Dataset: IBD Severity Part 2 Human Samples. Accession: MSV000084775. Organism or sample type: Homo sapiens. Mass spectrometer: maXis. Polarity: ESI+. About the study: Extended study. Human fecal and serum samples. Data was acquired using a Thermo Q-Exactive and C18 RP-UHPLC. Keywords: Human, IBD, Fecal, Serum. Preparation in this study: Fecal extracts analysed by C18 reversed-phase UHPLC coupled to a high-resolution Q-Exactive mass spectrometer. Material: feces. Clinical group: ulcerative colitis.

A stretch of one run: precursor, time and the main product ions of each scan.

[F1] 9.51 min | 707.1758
707.1688 100
355.0737 3
356.0680 3
357.0699 3
431.0921 2
361.0267 2
301.0580 2
223.0661 2
299.0642 2
359.0264 1
73.0467 1
341.0167 1
342.0179 1
373.1016 1
343.0231 1
225.0442 1
372.1046 1
286.0128 1

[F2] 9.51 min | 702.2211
355.0706 100
356.0702 54
359.0276 38
299.0625 35
223.0638 29
371.0979 24
429.0833 17
357.0689 17
360.0256 14
281.0476 14
297.0833 12
430.0939 12
149.0425 11
285.0093 11
341.0225 11
361.0276 9
303.0245 8
342.0158 8

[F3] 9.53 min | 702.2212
355.0703 100
299.0607 45
223.0641 44
371.0985 40
359.0310 33
356.0706 30
429.0900 22
285.0080 21
281.0528 18
430.0936 16
357.0710 15
372.1089 14
224.0638 12
341.0158 11
360.0309 10
373.0836 10
431.0889 10
225.0410 9

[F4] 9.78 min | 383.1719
340.3588 100
341.3585 23
139.0736 7
381.1874 7
137.0571 6
381.2259 6
295.1501 6
381.4005 5

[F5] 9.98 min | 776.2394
355.0693 100
371.1019 69
429.0866 50
299.0617 49
356.0697 48
223.0636 31
357.0674 28
359.0281 24
372.1006 23
430.0899 22
285.0092 19
297.0842 18
445.1208 17
281.0514 14
431.0867 13
373.0944 13
342.0143 12
341.0192 11

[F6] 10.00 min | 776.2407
355.0695 100
371.0995 58
299.0616 39
223.0638 35
356.0676 31
429.0883 29
357.0639 25
281.0536 23
297.0855 20
359.0272 19
285.0095 19
372.1008 14
341.0175 14
360.0258 13
300.0631 12
445.1197 11
167.0558 9
430.0887 9

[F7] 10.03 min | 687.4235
687.4165 100
685.4340 28
190.9042 12
237.1060 8
223.0631 7
195.0985 6
421.2277 5

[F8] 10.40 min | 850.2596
355.0699 100
371.1026 45
356.0695 39
429.0868 29
223.0639 24
299.0620 23
372.1023 19
357.0679 17
445.1191 15
359.0267 13
281.0499 13
373.0964 13
430.0861 11
297.0828 10
446.1196 9
431.0875 9
360.0308 8
447.1187 6

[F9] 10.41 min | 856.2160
856.2059 100
355.0690 48
357.0702 40
371.0990 40
373.1013 35
372.1034 27
358.0701 24
356.0697 24
431.0898 20
445.1187 16
299.0571 15
374.0986 14
297.0815 13
429.0869 13
447.1152 11
359.0294 11
301.0589 11
446.1237 10

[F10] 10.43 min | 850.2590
355.0699 100
371.1015 64
429.0893 39
299.0609 31
356.0706 28
359.0289 26
372.1022 25
223.0643 22
430.0881 17
445.1223 16
357.0691 15
373.0981 14
281.0494 12
446.1207 11
297.0803 11
431.0870 10
285.0084 8
360.0286 8

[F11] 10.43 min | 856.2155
856.2112 100
357.0660 39
355.0695 38
356.0735 30
371.1017 26
373.1018 24
372.1022 21
431.0909 20
299.0647 16
374.0995 14
358.0688 14
430.0915 13
429.0886 11
445.1197 11
223.0607 11
359.0310 10
360.0250 10
432.0864 9

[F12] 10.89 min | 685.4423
685.4376 100
291.1587 9
207.0985 8
325.1628 8
683.6238 8
683.5457 7
181.0747 6
357.1585 6
601.9606 6
317.2008 6

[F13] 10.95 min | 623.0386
623.0304 100
540.0054 84
558.0172 31
477.9885 27
475.9974 19
541.0109 17
455.9888 14
289.9379 11
415.9666 8
393.9781 8
413.9757 7
331.9607 7
457.9777 6
125.9917 6
559.0125 6
416.9768 5
353.9590 5
216.9218 5

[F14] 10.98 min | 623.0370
623.0301 100
540.0060 98
558.0220 33
477.9907 28
475.9914 25
393.9764 19
455.9875 15
413.9769 12
541.0110 12
415.9713 11
331.9531 10
457.9810 8
351.9550 8
289.9433 7
179.1031 6
353.9543 6
125.9934 5
373.9652 5

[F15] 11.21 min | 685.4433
685.4364 100

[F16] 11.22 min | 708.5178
607.3904 100
551.3288 91
663.4521 70
495.2680 35
608.3910 34
664.4547 30
552.3286 26
496.2635 17
553.3337 11
158.9608 9
226.9517 7
663.3730 7
706.5225 7
383.1467 6
140.0514 6
235.1287 6
351.1752 5
665.4583 5

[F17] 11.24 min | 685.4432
685.4355 100

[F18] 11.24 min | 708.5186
663.4528 100
551.3293 96
607.3890 95
495.2658 81
608.3910 49
664.4554 47
552.3357 37
496.2693 16
609.3964 12
439.2014 9
553.3345 8
497.2733 6
665.4869 5
158.9655 5
90.9764 4
216.9223 4
305.1097 4
123.0402 4

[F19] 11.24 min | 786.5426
124.0870 100
122.0957 43
551.3320 35
663.4530 31
607.3925 28
664.4597 20
608.3886 15
495.2658 11
125.0898 8
552.3343 6
496.2732 5
123.0406 5
216.9191 4
90.9758 4
123.0969 4
493.0235 3
609.3942 3
665.4600 3

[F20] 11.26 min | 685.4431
685.4354 100

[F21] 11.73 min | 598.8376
226.9511 100
158.9639 36
90.9770 16
597.3210 16
362.9248 11
596.5974 6
295.1483 6
237.1068 6
595.3872 5
325.1626 5
311.1519 5
216.9204 5
181.0850 5
195.0998 5
596.3076 5
297.1265 4
596.3645 4
294.9365 4

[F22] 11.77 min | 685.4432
685.4360 100
123.0397 6
216.9205 5
226.9532 5
90.9769 3
341.1347 3
218.9220 3
223.0945 3
158.9639 3

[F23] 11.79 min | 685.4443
685.4364 100
226.9504 8
90.9701 4
683.6258 4
243.9418 4
195.1002 4
191.0295 3
683.3160 3
670.7461 3

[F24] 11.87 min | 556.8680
226.9518 100
216.9204 35
423.2298 28
352.9009 27
284.9562 22
422.9614 21
555.2740 19
555.3179 18
251.1267 17
311.1765 15
554.2648 15
207.0975 14
487.1530 14
286.9889 14
554.3734 14
158.9617 14
427.2134 13
514.9958 13

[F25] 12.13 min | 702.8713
226.9512 100
362.9254 25
158.9642 15
430.9115 14
294.9399 6
90.9766 6
227.9559 5

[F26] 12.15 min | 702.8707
226.9512 100
362.9270 24
158.9637 12
430.9122 9
294.9398 8
90.9759 6
227.9549 3

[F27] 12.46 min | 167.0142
84.9589 100
71.9292 13
72.9361 12
102.9688 10
90.9469 10
67.9346 8
83.9296 6
130.9656 5
99.9525 5
68.9421 4
56.9626 4
84.9343 3
108.9585 3
88.9539 3
100.9429 2
114.9512 2
